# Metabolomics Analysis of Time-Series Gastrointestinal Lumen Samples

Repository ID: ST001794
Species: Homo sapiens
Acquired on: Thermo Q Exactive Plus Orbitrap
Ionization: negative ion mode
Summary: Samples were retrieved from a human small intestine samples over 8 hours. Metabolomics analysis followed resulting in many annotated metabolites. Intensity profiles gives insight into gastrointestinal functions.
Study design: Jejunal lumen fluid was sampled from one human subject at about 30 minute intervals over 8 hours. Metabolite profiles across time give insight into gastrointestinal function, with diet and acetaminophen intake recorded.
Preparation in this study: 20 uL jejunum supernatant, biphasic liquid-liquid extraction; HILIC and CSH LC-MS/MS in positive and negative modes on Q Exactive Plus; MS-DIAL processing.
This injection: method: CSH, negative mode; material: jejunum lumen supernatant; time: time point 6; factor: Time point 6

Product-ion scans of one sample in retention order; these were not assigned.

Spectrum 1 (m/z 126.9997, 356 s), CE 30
• 85.4586/100

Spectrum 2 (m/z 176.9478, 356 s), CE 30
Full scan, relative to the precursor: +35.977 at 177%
• 94.9790/8
• 156.9414/100
• 158.9384/9
• 176.9481/16

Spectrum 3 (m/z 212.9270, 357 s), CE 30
• 92.0492/12
• 93.0522/17
• 136.0421/14
• 137.0458/10
• 140.9998/13
• 142.0032/22
• 147.0994/47
• 148.1111/9
• 149.1152/100
• 156.0112/10
• 157.0141/12

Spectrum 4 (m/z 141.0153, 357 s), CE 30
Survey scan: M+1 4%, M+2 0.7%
• 78.5021/93
• 122.1956/100

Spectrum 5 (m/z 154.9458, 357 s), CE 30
• 72.9914/4
• 142.1976/1
• 154.9458/100

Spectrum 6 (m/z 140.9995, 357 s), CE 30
• 76.6288/100
• 98.5819/99

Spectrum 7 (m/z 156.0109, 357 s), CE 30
• 78.9719/2
• 79.9797/3
• 92.0490/47
• 156.0109/100

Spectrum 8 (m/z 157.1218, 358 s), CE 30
• 75.0071/5
• 93.0525/12
• 98.9377/15
• 113.0957/3
• 113.9246/80
• 157.1218/100

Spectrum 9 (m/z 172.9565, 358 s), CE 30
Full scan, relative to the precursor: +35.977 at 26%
• 76.9682/2
• 154.9458/100
• 172.9563/19

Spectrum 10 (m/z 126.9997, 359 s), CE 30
• 72.0618/100
• 74.5098/99
• 123.1837/94

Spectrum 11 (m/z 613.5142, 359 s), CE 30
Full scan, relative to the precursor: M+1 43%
• 72.3618/52
• 80.2282/56
• 128.6402/51
• 131.1744/48
• 213.1366/67
• 232.3586/62
• 304.2149/100

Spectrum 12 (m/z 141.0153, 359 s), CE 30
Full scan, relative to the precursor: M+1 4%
• 74.5932/90
• 76.3086/87
• 93.5494/100
• 114.6548/93
• 118.6379/87

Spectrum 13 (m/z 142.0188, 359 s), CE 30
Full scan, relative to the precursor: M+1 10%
• 117.7633/100

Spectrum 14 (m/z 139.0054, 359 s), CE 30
• 84.3330/7
• 96.9586/100
• 139.0055/36

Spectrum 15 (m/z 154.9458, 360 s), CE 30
• 70.7036/1
• 72.9915/6
• 96.6358/1
• 97.2326/1
• 132.6778/1
• 139.5756/1
• 154.9459/100

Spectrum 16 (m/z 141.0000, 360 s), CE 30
• 75.4641/100
• 103.1431/85
• 104.6796/86
• 121.5662/90
• 130.4147/95
• 133.1628/93
• 134.9583/84

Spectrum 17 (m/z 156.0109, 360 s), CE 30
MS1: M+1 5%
• 78.9718/3
• 79.9791/3
• 92.0490/48
• 156.0109/100

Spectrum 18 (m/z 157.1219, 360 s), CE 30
• 75.0070/4
• 93.0522/6
• 96.9748/3
• 98.9378/15
• 113.0959/4
• 113.9247/79
• 157.1218/100

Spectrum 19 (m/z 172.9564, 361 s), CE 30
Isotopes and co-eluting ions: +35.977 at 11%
• 76.9684/2
• 154.9458/100
• 172.9565/20

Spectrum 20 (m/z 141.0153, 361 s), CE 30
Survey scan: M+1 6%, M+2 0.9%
• 83.5109/100
• 85.7462/99
• 91.8938/92
• 104.0553/72

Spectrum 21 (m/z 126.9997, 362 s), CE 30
• 70.0041/78
• 72.0743/88
• 83.9925/100
• 92.1201/84
• 96.0965/89
• 99.9998/84
• 106.8762/82
• 106.9195/85
• 120.0951/94
• 120.8679/84
• 122.0898/90

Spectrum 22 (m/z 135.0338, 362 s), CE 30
• 71.9329/100
• 109.9635/100

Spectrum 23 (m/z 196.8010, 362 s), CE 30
• 73.9691/74
• 81.3274/75
• 130.5044/71
• 134.5765/72
• 147.2559/68
• 176.9281/100

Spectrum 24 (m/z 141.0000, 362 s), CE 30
• 141.0166/100

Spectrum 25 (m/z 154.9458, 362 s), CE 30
• 86.6968/2
• 89.4800/2
• 154.9458/100

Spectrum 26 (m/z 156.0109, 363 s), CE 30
• 78.9718/3
• 79.9794/4
• 92.0489/49
• 156.0109/100

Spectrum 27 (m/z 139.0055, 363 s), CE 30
• 79.5403/4
• 96.9585/100
• 128.4491/4
• 139.0053/23

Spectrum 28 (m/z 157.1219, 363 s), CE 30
• 75.0075/5
• 93.0524/13
• 98.9378/16
• 113.0958/4
• 113.9247/68
• 157.1218/100

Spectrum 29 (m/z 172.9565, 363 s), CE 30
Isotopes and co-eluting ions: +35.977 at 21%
• 76.9684/2
• 154.9458/100
• 172.9565/21

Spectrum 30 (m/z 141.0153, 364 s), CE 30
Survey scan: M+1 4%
• 106.2867/100
• 135.9295/93

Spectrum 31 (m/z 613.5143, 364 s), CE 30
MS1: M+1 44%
• 76.0418/61
• 203.1446/79
• 210.0454/71
• 210.7816/71
• 222.9691/67
• 223.2465/62
• 553.5291/100

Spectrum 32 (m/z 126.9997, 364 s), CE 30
• 96.1077/90
• 122.2596/100

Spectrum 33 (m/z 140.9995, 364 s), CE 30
• 75.2028/92
• 76.3919/100
• 78.1397/97

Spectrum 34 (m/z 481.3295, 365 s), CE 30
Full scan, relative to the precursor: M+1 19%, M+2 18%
• 76.3582/93
• 100.7636/91
• 122.7152/83
• 127.9203/88
• 172.3046/91
• 176.5969/97
• 271.5138/100

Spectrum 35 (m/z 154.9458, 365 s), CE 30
• 72.9916/3
• 85.4753/1
• 154.9458/100

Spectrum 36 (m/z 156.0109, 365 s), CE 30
• 78.9718/2
• 79.9797/3
• 92.0490/40
• 156.0110/100

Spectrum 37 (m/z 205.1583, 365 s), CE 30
• 109.0768/1
• 136.9857/1
• 156.1717/1
• 203.1441/2
• 205.1585/100

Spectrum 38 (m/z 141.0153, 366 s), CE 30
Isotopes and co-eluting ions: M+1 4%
• 136.4147/100

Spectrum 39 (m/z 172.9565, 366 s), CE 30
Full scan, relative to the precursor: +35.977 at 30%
• 76.9684/2
• 154.9458/100
• 172.9564/21

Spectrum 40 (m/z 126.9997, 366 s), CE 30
• 84.3166/93
• 93.1003/99
• 97.2860/93
• 113.8145/100
• 125.1098/96

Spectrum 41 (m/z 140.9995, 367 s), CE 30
• 92.0366/87
• 94.1075/88
• 96.0614/81
• 117.1332/100

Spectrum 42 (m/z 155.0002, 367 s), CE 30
• 72.9913/100
• 103.5623/24
• 108.8962/25
• 120.7751/23
• 128.7720/24
• 145.7780/23

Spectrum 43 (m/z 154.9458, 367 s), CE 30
• 70.9320/1
• 72.9913/5
• 86.9573/1
• 154.9457/100

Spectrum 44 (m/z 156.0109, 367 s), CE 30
• 78.9719/2
• 79.9795/2
• 85.9412/1
• 92.0490/50
• 156.0109/100

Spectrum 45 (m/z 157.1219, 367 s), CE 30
• 75.0071/11
• 89.0229/3
• 93.0462/4
• 93.0525/15
• 96.9751/3
• 98.9378/16
• 102.9731/3
• 108.9900/3
• 113.9248/67
• 157.1218/100

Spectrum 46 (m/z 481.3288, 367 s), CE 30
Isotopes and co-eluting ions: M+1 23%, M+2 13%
• 74.0041/92
• 203.1514/100
• 330.9069/88
• 461.0030/98

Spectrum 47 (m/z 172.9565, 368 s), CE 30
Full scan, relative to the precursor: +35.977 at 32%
• 76.9683/2
• 154.9458/100
• 172.9565/21

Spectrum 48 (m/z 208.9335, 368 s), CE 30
• 73.8514/14
• 75.4404/16
• 77.8541/13
• 90.2748/16
• 91.2963/14
• 126.9999/100
• 154.9462/17
• 187.7552/16

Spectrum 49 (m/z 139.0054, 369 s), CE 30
• 96.9585/100
• 114.8849/6
• 127.2141/4
• 128.4776/4
• 132.3126/4
• 139.0053/35

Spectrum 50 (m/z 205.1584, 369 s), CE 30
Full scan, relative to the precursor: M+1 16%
• 200.7652/2
• 205.1586/100

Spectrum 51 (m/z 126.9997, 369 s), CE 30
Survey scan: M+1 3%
• 75.8825/81
• 81.9601/92
• 83.1028/90
• 86.0965/95
• 88.1084/83
• 89.8988/94
• 95.9666/85
• 110.1385/84
• 114.8461/77
• 117.1253/100

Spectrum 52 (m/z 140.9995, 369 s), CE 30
• 80.5070/94
• 81.4085/83
• 85.0031/77
• 109.9286/100

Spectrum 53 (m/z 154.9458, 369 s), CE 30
• 72.9912/6
• 140.3072/1
• 154.9458/100

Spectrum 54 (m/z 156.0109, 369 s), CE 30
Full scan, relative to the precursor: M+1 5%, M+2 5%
• 78.9716/2
• 79.9794/3
• 92.0490/44
• 156.0109/100

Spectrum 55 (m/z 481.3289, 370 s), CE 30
• 76.9941/82
• 192.9079/100
• 385.1276/81
• 417.3279/94

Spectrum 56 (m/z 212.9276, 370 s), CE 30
• 92.0490/13
• 93.0524/18
• 136.0423/14
• 137.0463/9
• 140.9996/14
• 142.0033/19
• 147.0995/50
• 148.1117/6
• 149.1150/100
• 156.0107/12
• 157.0144/12

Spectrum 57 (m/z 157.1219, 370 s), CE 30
• 75.0070/11
• 93.0525/6
• 98.9375/17
• 113.0956/3
• 113.9247/67
• 124.8477/3
• 157.1219/100

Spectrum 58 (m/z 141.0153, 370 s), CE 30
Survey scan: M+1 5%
• 74.0251/95
• 81.0364/76
• 90.8762/100
• 91.8723/86
• 94.0436/86
• 101.1323/100
• 105.8774/79
• 106.8971/91
• 118.9180/86
• 124.0242/83
• 132.0889/83

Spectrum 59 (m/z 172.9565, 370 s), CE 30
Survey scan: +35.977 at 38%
• 154.9458/100
• 172.9564/21

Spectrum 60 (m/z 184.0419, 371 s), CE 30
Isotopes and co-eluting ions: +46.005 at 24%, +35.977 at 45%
• 76.9683/4
• 94.9790/2
• 106.9643/2
• 134.9949/3
• 135.1754/2
• 166.0316/9
• 184.0420/100

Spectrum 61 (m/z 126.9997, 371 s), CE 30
• 79.4775/80
• 82.7243/92
• 107.7099/100

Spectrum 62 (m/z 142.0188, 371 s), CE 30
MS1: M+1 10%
• 140.9123/23
• 142.0396/100

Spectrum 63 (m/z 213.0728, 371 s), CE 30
• 92.0489/18
• 93.0521/22
• 136.0422/16
• 137.0456/10
• 140.9996/14
• 142.0034/23
• 147.0993/51
• 148.1115/8
• 149.1150/100
• 156.0106/9
• 157.0142/14

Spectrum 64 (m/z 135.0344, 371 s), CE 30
• 70.0828/68
• 71.0333/67
• 75.9742/71
• 79.0258/72
• 84.0031/67
• 90.9510/88
• 94.8760/88
• 98.1035/80
• 99.9406/72
• 101.8689/66
• 105.1411/71
• 112.8653/80
• 116.9601/100
• 121.8747/70
• 124.0725/80
• 124.1558/84
• 125.8844/80

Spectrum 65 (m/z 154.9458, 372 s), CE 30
• 72.9914/3
• 81.3819/1
• 83.7952/1
• 94.9798/1
• 139.3008/1
• 154.9458/100

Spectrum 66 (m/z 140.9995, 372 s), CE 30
• 84.0718/85
• 122.9450/77
• 123.9497/100
• 125.0858/97

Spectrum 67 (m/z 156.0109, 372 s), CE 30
• 78.9718/2
• 79.9795/2
• 92.0490/47
• 156.0109/100

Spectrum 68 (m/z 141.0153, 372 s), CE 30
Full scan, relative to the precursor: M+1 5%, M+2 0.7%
• 70.0409/92
• 73.0897/100
• 82.0336/88
• 91.0232/98
• 92.0139/85
• 115.9552/84
• 126.0879/91
• 127.0152/92
• 130.8764/86

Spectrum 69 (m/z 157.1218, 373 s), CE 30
• 75.0073/12
• 93.0520/8
• 96.9748/3
• 98.9378/15
• 113.0955/3
• 113.9247/78
• 157.1219/100

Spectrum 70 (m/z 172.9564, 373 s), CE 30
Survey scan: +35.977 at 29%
• 154.9457/100
• 172.9564/20

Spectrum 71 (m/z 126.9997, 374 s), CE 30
• 73.4958/93
• 89.0500/100
• 97.5319/96
• 112.4465/96

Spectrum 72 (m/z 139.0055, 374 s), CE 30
• 87.0577/6
• 96.9586/100
• 122.9880/5
• 139.0051/35

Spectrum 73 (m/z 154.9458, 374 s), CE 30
• 72.9917/4
• 73.0276/2
• 90.0699/1
• 134.9744/1
• 154.9458/100

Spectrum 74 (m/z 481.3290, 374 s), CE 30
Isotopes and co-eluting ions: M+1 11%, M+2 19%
• 79.3683/79
• 154.7872/80
• 203.1437/90
• 216.7338/76
• 342.7095/100
